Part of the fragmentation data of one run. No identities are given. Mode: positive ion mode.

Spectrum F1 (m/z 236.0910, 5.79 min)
m/z,Height
169.0509,999
107.0871,930
135.0827,696
141.0363,503
156.0441,489
116.0265,482
124.9911,482
133.0674,475
105.0716,469
157.9317,462

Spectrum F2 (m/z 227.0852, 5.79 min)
m/z,Height
107.0857,999
98.9768,735
135.0812,587
134.9451,576
156.9802,456
114.0329,384
183.1640,320
129.0033,316
191.9423,312
127.9791,296

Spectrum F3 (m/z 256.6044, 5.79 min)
m/z,Height
135.0815,999
234.9368,644
107.0869,574
216.9304,444
169.0504,363
98.9771,325
141.0371,306
140.9891,257
110.9745,254
132.0318,219

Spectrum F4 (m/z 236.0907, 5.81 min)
m/z,Height
135.0840,999
200.9456,693
107.0869,494
157.9517,382
105.0286,377
172.0680,367
135.0029,357
182.9459,347
191.9478,326
131.0019,316

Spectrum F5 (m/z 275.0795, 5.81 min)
m/z,Height
135.0816,999
107.0870,843
136.0849,494
186.9227,403
170.9655,400
105.0714,362
162.9351,356
159.0015,349
203.0276,339
212.9472,332

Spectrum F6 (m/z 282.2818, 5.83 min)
m/z,Height
107.0847,999
266.2891,749
136.0872,653
210.9210,540
97.0894,532
211.8846,532
258.9128,532
264.2866,516
229.0108,475
105.0714,467

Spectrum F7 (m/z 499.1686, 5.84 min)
m/z,Height
185.0153,999
319.0885,896
233.0489,836
217.0568,775
110.9779,732
203.0254,641
231.0156,603
293.0737,603
453.1600,581
365.0896,482

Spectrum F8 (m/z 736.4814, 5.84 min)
m/z,Height
437.1989,999
184.0774,321
438.2042,276
322.2684,112
439.2066,94
652.8671,91
512.9648,90
429.6554,81
441.6892,81
533.5086,77

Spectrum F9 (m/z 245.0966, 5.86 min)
m/z,Height
135.0824,999
107.0865,699
169.0550,471
105.0739,464
140.9881,433
141.0395,428
98.9765,326
147.0407,321
155.0562,316
110.9756,308

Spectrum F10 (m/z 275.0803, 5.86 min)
m/z,Height
135.0806,999
107.0852,486
158.0168,439
99.9875,423
201.9203,408
155.0017,360
180.9460,357
214.9277,329
98.9771,321
169.0543,313

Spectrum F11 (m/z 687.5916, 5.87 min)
m/z,Height
553.5141,999
236.0849,393
213.1059,388
649.4037,377
521.4102,371
447.3243,366
607.7219,366
159.0793,360
644.0693,360
563.0079,333

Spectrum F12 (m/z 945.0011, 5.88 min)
m/z,Height
944.9997,999
372.4552,472
453.6688,472
200.1398,375
259.0858,375
753.4407,357
541.7408,333
204.0952,321
732.7391,321
327.1682,315

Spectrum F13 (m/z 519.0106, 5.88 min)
m/z,Height
184.0770,999
498.4903,829
451.9960,751
451.5001,604
446.8235,550
507.4872,542
424.4709,503
459.2487,496
425.0845,488
460.2629,488

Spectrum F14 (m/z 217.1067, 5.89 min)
m/z,Height
156.9753,999
212.9258,521
158.9337,485
138.9555,478
176.9764,478
174.9740,463
188.9815,449
200.9487,449
155.9148,413
154.9843,405

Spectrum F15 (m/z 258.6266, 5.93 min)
m/z,Height
236.9504,999
200.9289,987
218.9379,630
198.9230,474
234.9433,342
252.9518,338
254.9679,323
192.9777,299
227.0903,299
145.0765,284

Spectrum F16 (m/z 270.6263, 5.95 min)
m/z,Height
135.0813,999
136.9324,817
128.9843,586
140.9886,543
124.9934,519
110.9743,509
98.9752,485
192.9575,413
210.9672,389
212.9897,355

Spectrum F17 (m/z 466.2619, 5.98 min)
m/z,Height
407.2233,999
408.2301,481
370.8873,421
365.1953,410
368.3416,410
333.8289,400
382.1542,394
399.8261,394
372.8163,389
331.9044,378

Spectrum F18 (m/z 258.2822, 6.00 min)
m/z,Height
236.9498,999
256.3020,961
258.2821,495
254.9611,491
240.2682,399
135.0802,348
252.9466,344
155.0512,319
200.9257,311
154.0492,298

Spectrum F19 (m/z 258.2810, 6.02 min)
m/z,Height
236.9455,999
252.9541,474
218.9373,460
254.9588,455
198.9191,408
222.9467,389
200.9304,370
164.9358,338
174.9411,314
200.9491,310

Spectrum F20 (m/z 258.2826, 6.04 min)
m/z,Height
200.9279,999
216.9346,779
252.9517,567
234.9435,437
218.9266,391
235.9504,387
236.9484,378
240.9411,378
203.9275,364
116.0244,351

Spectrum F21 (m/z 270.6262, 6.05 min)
m/z,Height
135.0819,999
133.0422,707
231.9294,672
238.9127,619
166.0698,601
144.9830,592
220.9365,592
128.9920,583
221.9286,557
178.9331,539

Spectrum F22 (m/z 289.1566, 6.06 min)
m/z,Height
104.1046,999
198.9655,695
154.9478,660
121.0226,652
230.9182,617
107.0843,608
185.9053,608
157.0126,573
110.9785,556
134.9451,556

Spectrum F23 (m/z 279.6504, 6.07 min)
m/z,Height
184.0715,999
154.9422,724
104.1084,624
167.0407,612
136.9345,556
205.9846,512
240.1004,431
254.9222,412
161.0609,406
250.1183,400

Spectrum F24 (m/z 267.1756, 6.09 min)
m/z,Height
98.9850,999
125.0401,132
230.9514,101
239.9413,98
59.0485,93
143.0009,91
237.9294,90
133.0640,89
221.9375,89
182.9378,87

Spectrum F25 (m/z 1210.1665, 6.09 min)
m/z,Height
289.1575,999
290.1611,240
307.1714,152
1060.9103,73
572.8253,72
1030.0685,65
1118.7540,63
289.0227,60
309.1649,60
945.0228,59

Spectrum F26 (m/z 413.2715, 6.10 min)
m/z,Height
352.8774,999
370.8860,734
119.0867,645
338.9207,582
274.9244,506
322.8808,436
353.8778,430
133.0672,424
217.0050,424
341.1960,411

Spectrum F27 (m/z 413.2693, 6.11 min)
m/z,Height
370.8831,999
316.8468,757
369.1418,592
111.1169,557
300.1647,507
133.0651,492
315.8671,492
233.8975,478
312.9104,478
186.9243,471

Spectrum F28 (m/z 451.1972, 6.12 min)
m/z,Height
405.1669,999
423.1817,585
351.1263,509
369.1459,446
387.1491,370
140.0886,314
323.9436,279
319.0229,271
446.2137,267
320.8668,263

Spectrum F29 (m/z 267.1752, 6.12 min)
m/z,Height
239.9289,999
143.9496,642
99.0068,616
212.9229,598
248.9420,580
233.8549,571
114.9230,544
180.9511,526
223.9254,526
237.9317,526

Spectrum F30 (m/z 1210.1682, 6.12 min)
m/z,Height
289.1555,999
290.1640,314
944.0476,314
1116.0598,291
1206.6107,263
1062.8754,257
287.1075,251
307.1631,234
825.5521,228
943.9852,217

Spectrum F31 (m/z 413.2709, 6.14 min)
m/z,Height
316.8549,999
370.8864,853
352.8733,685
369.8825,649
333.8543,525
339.2248,510
334.8577,496
119.0884,452
110.0725,445
149.0611,445

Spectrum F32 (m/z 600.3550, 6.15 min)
m/z,Height
104.1128,999
516.3063,900
188.0915,719
517.3212,711
220.0387,696
106.0673,620
135.0676,568
541.1666,507
122.0615,492
173.0248,484

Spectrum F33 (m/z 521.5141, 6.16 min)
m/z,Height
339.2930,999
498.4895,280
519.3301,276
340.2886,265
459.2619,250
451.4913,237
480.4814,226
442.4949,217
507.5045,211
518.3181,193

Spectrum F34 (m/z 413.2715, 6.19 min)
m/z,Height
370.8820,999
310.9204,622
353.8991,557
352.8773,490
364.8702,461
368.9041,455
334.8617,437
249.9421,431
333.9161,431
293.9017,419

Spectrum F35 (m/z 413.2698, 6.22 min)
m/z,Height
368.8893,999
350.8839,949
370.8831,781
274.9037,772
346.8882,630
352.8642,621
318.9482,579
292.9036,571
321.2234,529
355.9125,520

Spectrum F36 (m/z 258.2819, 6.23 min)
m/z,Height
234.9412,999
172.9527,980
252.9515,967
254.9612,879
200.9254,873
136.9321,784
218.9397,727
216.9336,715
118.9197,677
154.9401,619

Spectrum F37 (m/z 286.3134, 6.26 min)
m/z,Height
184.0749,999
104.1085,989
136.9321,890
268.3034,749
131.0032,567
231.9718,552
112.9923,541
163.0166,536
210.9721,536
125.0044,525

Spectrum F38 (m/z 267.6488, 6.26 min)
m/z,Height
184.0749,999
230.9334,563
104.1062,436
210.9731,432
240.1016,395
112.9924,341
180.9647,329
213.0420,312
137.0501,304
192.9556,300

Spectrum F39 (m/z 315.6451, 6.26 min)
m/z,Height
228.9798,999
254.9921,989
158.0492,958
268.2893,895
240.1152,843
185.9108,833
223.9105,791
162.9499,728
91.0523,718
301.9050,677

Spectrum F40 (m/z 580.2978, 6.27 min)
m/z,Height
104.1075,999
534.2881,513
478.2780,329
482.7415,197
300.0681,188
477.1520,188
574.9468,188
476.7608,181
465.2548,178
198.9696,175

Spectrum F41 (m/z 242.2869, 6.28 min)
m/z,Height
185.9081,999
140.0226,686
173.9291,686
101.9533,634
203.9247,625
168.9624,617
131.0845,582
193.9438,547
195.9333,521
143.9974,495

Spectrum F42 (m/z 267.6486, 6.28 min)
m/z,Height
184.0733,999
222.0205,942
237.2668,908
134.9520,818
192.9611,783
230.9363,783
112.0124,760
242.9254,760
222.9289,749
170.9238,715

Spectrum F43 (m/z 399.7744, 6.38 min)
m/z,Height
339.2250,999
321.2115,821
295.2020,570
371.9254,534
184.0772,502
357.2342,466
331.2245,424
366.8687,408
359.0544,371
385.9724,371

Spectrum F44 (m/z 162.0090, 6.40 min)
m/z,Height
135.1040,999
120.0843,858
88.9528,849
135.1254,674
142.9848,624
133.9850,591
106.0636,583
118.0612,549
124.9752,516
156.9877,516

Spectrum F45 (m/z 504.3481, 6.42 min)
m/z,Height
445.2723,999
104.1069,434
446.2713,216
443.2577,211
415.2427,91
451.1206,81
268.1394,79
442.8444,77
445.3986,76
352.8741,74

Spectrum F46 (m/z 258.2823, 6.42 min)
m/z,Height
236.9488,999
234.9436,540
254.9642,502
252.9496,492
200.9253,488
218.9397,435
174.0105,339
216.9324,306
155.0081,296
239.8858,296

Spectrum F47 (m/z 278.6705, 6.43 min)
m/z,Height
112.9929,999
104.1091,745
162.9406,639
184.0766,573
230.9626,526
240.0337,514
159.0466,497
198.9632,485
216.9799,467
237.9417,455

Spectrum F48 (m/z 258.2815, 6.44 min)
m/z,Height
236.9502,999
182.9150,666
198.9195,655
234.9443,508
252.9550,457
218.9384,446
204.9405,440
230.9333,423
192.9445,418
187.1203,406

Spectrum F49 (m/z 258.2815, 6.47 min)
m/z,Height
236.9499,999
218.9384,744
254.9627,569
252.9580,488
194.9150,412
198.9244,331
118.0720,318
200.9515,309
96.0899,296
123.0253,291

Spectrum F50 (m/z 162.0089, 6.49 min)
m/z,Height
124.9744,999
107.0781,663
120.0850,543
133.9827,480
149.1194,464
104.0113,424
101.9506,416
134.9381,416
135.1093,408
145.9527,408

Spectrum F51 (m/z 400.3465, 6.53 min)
m/z,Height
339.2227,999
400.3470,863
341.2670,494
313.2089,362
357.8751,320
144.0995,290
257.2461,287
329.9350,275
300.0785,264
137.1013,260

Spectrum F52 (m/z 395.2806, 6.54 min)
m/z,Height
395.2824,999
378.9086,253
358.2592,220
361.7558,217
365.2809,211
336.8930,208
275.0069,205
312.9257,202
322.9056,199
294.1678,196

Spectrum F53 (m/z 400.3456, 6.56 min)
m/z,Height
321.2108,999
125.0027,587
360.8669,564
358.1613,549
365.8593,534
184.0856,526
329.8844,511
180.9567,488
355.1057,488
218.0353,473

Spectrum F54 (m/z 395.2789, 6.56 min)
m/z,Height
395.2798,999
303.1882,173
393.2124,116
356.9102,96
230.9351,91
295.0389,87
238.0368,82
319.2042,81
252.9179,78
126.9523,74

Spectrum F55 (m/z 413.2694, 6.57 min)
m/z,Height
370.8803,999
334.8563,943
339.2228,738
136.9196,658
335.3797,634
310.9194,587
248.1111,579
119.0884,563
170.0351,555
174.9042,555

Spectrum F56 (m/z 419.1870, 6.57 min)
m/z,Height
419.1851,999
339.2238,276
331.2157,215
260.1215,200
302.8359,168
329.8916,155
318.9127,141
378.1807,141
397.9937,141
332.2251,139

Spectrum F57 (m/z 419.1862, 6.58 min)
m/z,Height
419.1858,999
339.2227,731
163.0191,542
340.2359,440
295.2030,394
140.9638,382
328.9091,377
331.2133,377
136.0779,371
146.0153,371

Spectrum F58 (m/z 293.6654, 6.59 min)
m/z,Height
184.0746,999
210.9643,610
260.9250,584
221.9286,576
112.9893,559
245.8717,533
224.8943,517
270.9297,500
135.0283,491
204.0952,483

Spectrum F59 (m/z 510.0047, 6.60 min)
m/z,Height
508.3793,999
104.1087,753
367.2903,368
339.2940,354
370.8898,326
482.7458,267
353.9478,260
361.8353,257
389.8922,253
507.8078,236

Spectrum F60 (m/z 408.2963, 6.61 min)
m/z,Height
313.2050,999
295.1985,536
163.0161,452
331.2202,310
336.3864,283
107.0575,260
125.0047,256
297.0352,256
312.9100,256
359.8770,253

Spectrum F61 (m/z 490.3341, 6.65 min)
m/z,Height
318.3176,999
383.1602,739
488.3371,599
301.1516,478
404.9040,406
350.8544,400
254.1189,381
345.9288,381
336.3170,369
446.8357,369

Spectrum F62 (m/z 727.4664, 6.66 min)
m/z,Height
727.4670,999
498.0249,137
606.2999,127
625.7561,127
330.1664,121
298.9350,119
339.2871,119
184.0458,115
546.2862,113
581.8007,113

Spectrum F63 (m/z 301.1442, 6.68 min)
m/z,Height
194.9142,999
212.9197,913
161.1392,612
185.0949,577
213.1030,551
236.9102,534
176.9685,525
190.9510,517
218.9384,517
210.9759,500

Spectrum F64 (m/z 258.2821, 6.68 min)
m/z,Height
200.9305,999
236.9471,434
252.9565,380
198.9240,348
219.9378,297
182.9136,286
97.1051,279
251.1391,275
234.9348,264
176.9420,239

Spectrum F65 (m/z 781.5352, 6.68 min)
m/z,Height
781.5306,999
723.5094,447
599.5037,259
184.0733,179
599.4587,156
164.9944,150
473.1263,150
547.0902,132
679.7589,127
473.3774,125

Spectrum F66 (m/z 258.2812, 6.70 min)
m/z,Height
236.9497,999
218.9367,928
200.9310,700
198.9239,590
216.9310,564
231.9445,474
165.8903,467
119.9805,448
189.9293,448
133.9755,402

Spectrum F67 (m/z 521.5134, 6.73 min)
m/z,Height
498.4967,999
473.8062,816
498.9966,602
415.5087,534
460.2843,534
424.4727,519
510.9925,519
440.8113,503
451.4799,503
497.2746,503

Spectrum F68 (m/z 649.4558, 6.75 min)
m/z,Height
649.4552,999
308.0476,153
429.2347,109
126.0502,105
349.0748,105
184.0836,104
378.9435,102
497.0571,97
609.0767,97
607.1921,96

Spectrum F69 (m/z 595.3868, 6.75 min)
m/z,Height
595.3851,999
392.8609,117
461.5618,110
526.0284,104
537.3077,90
526.3160,84
528.2720,84
442.4884,82
465.2242,82
266.2590,81

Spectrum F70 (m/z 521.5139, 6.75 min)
m/z,Height
184.0756,999
498.5013,289
481.0004,245
451.5011,191
390.8163,187
519.3831,172
446.8182,152
489.9877,152
405.8560,148
424.4913,145

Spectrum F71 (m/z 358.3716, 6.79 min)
m/z,Height
358.3696,999
340.3574,420
242.9347,156
303.9278,148
260.9117,144
196.9039,133
214.9168,133
270.0852,133
251.9061,131
341.3636,131

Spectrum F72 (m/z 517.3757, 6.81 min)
m/z,Height
517.3758,999
344.3205,58
340.8579,57
451.8521,50
514.8010,49
414.8588,47
192.9528,45
474.2438,45
322.2658,44
349.1826,44

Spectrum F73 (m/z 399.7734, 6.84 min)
m/z,Height
339.2220,999
321.2155,738
331.2177,596
340.2285,532
358.2479,486
278.8652,445
322.2194,403
314.8881,390
357.2338,353
272.1463,335

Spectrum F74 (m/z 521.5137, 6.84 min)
m/z,Height
184.0752,999
104.1080,495
506.3601,301
507.5054,272
463.2008,206
518.3680,206
481.0869,201
404.4876,196
451.5029,193
368.9606,184

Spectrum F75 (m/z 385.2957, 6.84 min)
m/z,Height
385.2977,999
217.1034,130
295.1976,130
313.2115,117
302.8983,108
298.2816,98
125.0000,91
212.9984,91
322.0372,88
143.9998,87

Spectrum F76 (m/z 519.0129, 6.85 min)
m/z,Height
479.0853,999
517.3734,925
442.4894,508
442.9951,474
451.4949,445
507.5364,445
417.4542,434
184.0755,394
175.0306,382
436.9422,371

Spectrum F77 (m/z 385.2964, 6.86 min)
m/z,Height
385.2973,999
297.2841,179
331.2114,176
295.1960,129
194.0491,121
273.8563,107
332.2272,105
206.9340,104
136.9313,101
233.9371,101

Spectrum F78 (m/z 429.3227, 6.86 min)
m/z,Height
429.3241,999
174.1500,333
125.0015,118
324.3301,108
319.2220,105
295.9523,104
319.7520,104
368.8812,95
116.1059,90
160.9296,90

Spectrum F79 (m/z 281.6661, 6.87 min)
m/z,Height
184.0770,999
149.0359,776
185.0813,699
167.0407,689
139.0329,659
188.9624,659
241.0523,659
116.9837,650
194.9036,650
198.9454,630

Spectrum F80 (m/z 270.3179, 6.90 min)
m/z,Height
270.3163,999
225.9761,565
224.9143,549
133.9804,516
129.0621,508
212.9229,508
114.9202,491
164.0779,491
196.9514,491
221.9286,475

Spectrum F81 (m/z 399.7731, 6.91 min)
m/z,Height
339.2250,999
357.2315,827
295.2002,517
313.2050,402
321.2136,356
290.8831,321
162.1411,283
331.2155,283
239.2451,276
340.2302,276

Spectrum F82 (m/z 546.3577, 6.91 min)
m/z,Height
487.2864,999
488.2952,707
546.3517,521
104.1081,443
451.4038,404
461.2380,400
392.3009,351
543.8134,341
115.9579,307
397.4817,292

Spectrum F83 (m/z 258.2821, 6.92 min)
m/z,Height
218.9405,999
200.9291,858
216.9276,733
234.9468,724
231.9415,591
236.9558,575
217.9295,524
202.9368,508
101.9483,491
212.9188,483

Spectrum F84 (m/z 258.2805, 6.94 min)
m/z,Height
218.9353,999
200.9305,658
236.9467,565
198.9213,534
210.9528,490
167.9164,453
174.8989,453
142.9794,440
182.9190,434
235.9351,422

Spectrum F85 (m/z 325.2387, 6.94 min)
m/z,Height
186.2206,999
244.9197,959
226.9097,934
262.9270,755
254.9190,634
310.3488,593
214.1502,569
249.8666,528
184.2086,512
227.8858,512

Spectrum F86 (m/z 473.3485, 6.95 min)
m/z,Height
473.3508,999
347.8266,145
140.1475,97
314.8527,97
200.0635,94
387.1737,94
446.8782,90
154.9447,85
240.0368,85
304.8931,83

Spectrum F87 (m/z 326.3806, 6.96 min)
m/z,Height
326.3793,999
186.2243,462
216.9229,218
272.9217,199
274.8584,193
196.9263,187
314.3091,187
248.8672,185
283.1622,176
214.8847,165

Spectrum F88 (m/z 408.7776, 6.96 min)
m/z,Height
295.1949,999
331.2213,732
313.2049,619
353.6558,488
292.9087,477
180.0770,454
358.2629,449
323.8755,431
337.2118,409
333.3527,403

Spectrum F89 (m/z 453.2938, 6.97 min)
m/z,Height
453.2943,999
354.8807,639
231.0210,312
341.8654,285
193.0523,263
313.2041,252
413.2764,252
260.2049,248
346.8066,248
309.8897,244

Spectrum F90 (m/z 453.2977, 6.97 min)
m/z,Height
453.2999,999
362.1950,406
293.1243,395
376.8389,374
383.2092,363
319.2113,337
241.9802,331
351.4324,321
370.2691,310
408.4196,299

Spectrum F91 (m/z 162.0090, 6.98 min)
m/z,Height
135.1055,999
143.9902,551
97.9620,525
144.0929,500
133.9781,482
91.0561,474
119.0819,456
149.1213,456
138.9508,448
116.9308,439

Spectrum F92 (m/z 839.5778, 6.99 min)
m/z,Height
839.5817,999
653.5334,414
207.0313,346
483.1657,346
837.5059,335
591.7556,329
691.7716,329
764.7359,301
657.8906,295
466.3586,272

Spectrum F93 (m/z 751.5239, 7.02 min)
m/z,Height
751.5244,999
184.0747,115
628.1181,88
368.1659,86
488.3459,86
200.2102,77
710.5528,68
129.0531,65
663.1025,65
269.2191,61

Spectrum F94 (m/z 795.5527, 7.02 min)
m/z,Height
795.5540,999
184.0771,659
463.2565,353
620.8273,267
687.7626,250
367.2157,241
693.0546,237
478.3164,220
700.2036,215
682.7353,211

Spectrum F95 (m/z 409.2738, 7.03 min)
m/z,Height
313.2094,999
334.8737,772
295.1982,757
331.2174,698
296.2047,396
352.9002,386
294.6801,381
345.1704,371
284.8761,366
317.3579,356

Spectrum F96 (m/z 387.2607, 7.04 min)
m/z,Height
184.0745,999
331.2136,854
288.8907,799
313.2125,781
320.8811,763
384.7496,681
102.0719,672
304.1985,645
339.4044,627
293.1515,599

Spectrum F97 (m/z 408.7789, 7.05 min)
m/z,Height
295.1932,999
331.2230,834
313.2056,686
311.1978,473
277.1629,461
211.0829,426
317.2082,426
338.2029,414
388.8897,408
296.2092,402

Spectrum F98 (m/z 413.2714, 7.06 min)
m/z,Height
284.8727,999
334.8574,913
301.8704,818
340.2212,818
369.8816,685
358.9300,676
110.0704,657
352.8744,657
194.9761,647
209.1817,647

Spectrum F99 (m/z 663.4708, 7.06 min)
m/z,Height
663.4719,999
513.2264,71
104.1087,41
581.2151,40
660.8802,40
636.7565,37
266.9089,36
519.7165,36
544.9324,35
486.8372,34

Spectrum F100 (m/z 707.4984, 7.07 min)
m/z,Height
707.4980,999
605.1243,62
168.0685,61
302.1644,55
203.0616,54
579.1299,54
184.0760,53
198.1346,51
656.7069,50
309.9948,48

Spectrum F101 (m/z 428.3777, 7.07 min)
m/z,Height
428.3792,999
339.2248,380
331.2221,371
144.1063,362
270.1833,318
266.1681,305
314.9057,300
292.3445,292
342.2253,283
290.9001,279

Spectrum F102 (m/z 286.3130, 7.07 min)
m/z,Height
269.9217,999
234.8999,585
225.9192,515
224.8943,492
198.9151,484
265.9214,460
154.9496,445
206.8825,445
180.9620,437
267.9178,429

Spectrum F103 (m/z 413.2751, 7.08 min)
m/z,Height
319.1966,999
370.8873,872
180.9567,731
337.2058,686
319.8765,679
368.8934,641
123.1181,567
308.2383,537
244.9956,529
126.0681,515

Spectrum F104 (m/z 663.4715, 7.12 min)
m/z,Height
663.4684,999
184.0728,376
102.0719,310
104.1087,236
202.9850,199
222.9021,199
357.1337,199
322.8770,192
504.1102,188
571.8350,188

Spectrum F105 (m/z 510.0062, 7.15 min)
m/z,Height
104.1058,999
133.0884,836
177.1138,762
508.3799,659
434.8621,637
423.8421,525
327.2105,474
364.2684,459
456.7260,459
382.3176,437

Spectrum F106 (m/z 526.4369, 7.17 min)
m/z,Height
133.0878,999
221.1377,347
374.8403,319
364.2508,310
422.3602,301
381.1602,287
305.8808,278
222.0176,265
292.9028,265
357.2278,265

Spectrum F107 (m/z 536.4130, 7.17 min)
m/z,Height
104.1088,999
184.0722,826
536.4153,633
533.3912,444
262.9312,287
433.9521,263
135.0214,260
446.2867,228
105.1122,212
468.8289,212

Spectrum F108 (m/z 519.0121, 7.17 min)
m/z,Height
442.4842,999
458.9616,844
508.4807,792
184.0809,577
424.4785,577
321.3233,525
359.1299,525
402.9001,525
155.0686,517
478.3316,517

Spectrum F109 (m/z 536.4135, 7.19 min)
m/z,Height
184.0741,999
104.1080,849
536.4089,564
533.3968,500
265.9831,378
321.2198,375
534.3931,375
171.0123,318
221.2265,243
331.2268,228

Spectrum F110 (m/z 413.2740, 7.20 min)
m/z,Height
339.2269,999
323.2526,742
370.8832,700
163.0176,616
319.2007,616
313.2019,544
295.2004,520
314.8858,437
97.9936,431
334.8902,431

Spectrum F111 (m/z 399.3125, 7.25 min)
m/z,Height
399.3126,999
339.2267,132
321.2140,95
313.2099,82
217.1066,65
125.0000,60
340.2284,58
295.1943,57
162.9517,48
163.0144,45

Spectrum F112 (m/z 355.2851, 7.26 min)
m/z,Height
355.2860,999
312.9197,409
162.9556,279
213.8881,264
276.9045,238
277.8989,234
234.9305,230
313.1881,227
222.9055,219
310.3523,219

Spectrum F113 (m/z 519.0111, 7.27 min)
m/z,Height
451.4923,999
498.5029,790
442.4951,775
480.4878,708
408.3111,544
472.3301,544
380.1221,537
364.2584,522
395.1244,500
319.2433,492

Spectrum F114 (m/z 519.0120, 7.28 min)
m/z,Height
442.4934,999
464.7612,488
451.5307,435
460.5063,429
474.8246,423
480.4704,411
498.5051,411
310.9416,400
373.2661,394
481.0071,394

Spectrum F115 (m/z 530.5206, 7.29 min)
m/z,Height
347.1996,999
423.3055,969
452.5250,954
456.7685,939
225.0555,924
391.7847,910
481.9809,895
316.8653,879
142.0363,835
456.8493,820

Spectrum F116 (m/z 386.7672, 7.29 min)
m/z,Height
355.7574,999
355.2545,779
162.9474,599
364.2643,590
313.2066,521
331.2229,400
251.1581,357
300.9134,314
237.1227,301
162.9963,297

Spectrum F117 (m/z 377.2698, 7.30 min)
m/z,Height
276.8956,999
312.9160,570
330.9174,488
294.9077,430
234.9701,316
300.9168,316
252.9369,307
356.9097,303
238.2549,298
224.8973,285

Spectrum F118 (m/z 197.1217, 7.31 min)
m/z,Height
174.9739,999
138.9508,739
156.9645,684
170.9628,495
158.9711,336
179.1301,311
135.9596,285
157.9642,273
182.0936,273
140.9639,269

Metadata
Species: Homo sapiens
Instrument: maXis
This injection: extract: ethyl acetate then methanol; material: sputum; clinical group: cystic fibrosis; method: Bruker maXis qTOF, positive mode, LC-MS/MS
Project: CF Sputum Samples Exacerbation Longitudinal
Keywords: cystic fibrosis, sputum
